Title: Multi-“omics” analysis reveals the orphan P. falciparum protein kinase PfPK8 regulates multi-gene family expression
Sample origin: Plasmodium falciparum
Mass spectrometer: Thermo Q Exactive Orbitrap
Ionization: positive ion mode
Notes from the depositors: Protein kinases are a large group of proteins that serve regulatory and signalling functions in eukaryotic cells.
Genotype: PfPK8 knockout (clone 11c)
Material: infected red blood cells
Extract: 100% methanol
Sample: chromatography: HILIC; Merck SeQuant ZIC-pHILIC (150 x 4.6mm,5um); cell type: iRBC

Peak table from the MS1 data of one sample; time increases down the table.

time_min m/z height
28.87 150.112 1.6e5
28.87 146.101 1.5e5
28.87 270.212 1.4e5
28.89 719.541 2.1e5
28.89 744.555 1.6e5
28.90 349.263 1.4e5
28.92 814.687 1.5e5
28.95 130.967 5.4e5
28.95 133.072 3.6e5
28.95 132.965 2.5e5
28.95 152.071 1.6e5
28.95 314.252 1.4e5
28.97 165.066 4.5e5
28.97 235.173 3.5e5
28.97 150.091 1.8e5
28.98 166.050 1.7e5
28.98 340.805 1.7e5
28.98 136.076 1.7e5
28.98 453.258 1.3e5
29.00 218.154 3.7e5
29.00 213.127 1.4e5
29.05 413.287 1.5e5
29.08 231.124 1.1e6
29.10 122.060 4.4e5
29.15 258.134 1.3e5
29.18 215.129 1.2e6
29.18 146.081 1.5e5
29.29 235.119 2.4e5
29.43 340.304 2.9e5
29.43 453.411 1.4e5
29.57 225.196 2.1e5
29.80 340.294 1.5e5
30.96 340.225 1.9e5
31.16 340.225 1.6e5
31.20 340.202 1.3e5
31.41 340.315 1.4e5
31.46 340.216 3.0e5
31.48 340.225 2.3e5
31.65 340.203 1.3e5
31.71 340.216 3.7e5
31.71 340.315 1.6e5
31.76 130.967 4.4e5
31.76 100.112 1.3e5
31.84 453.411 1.4e5
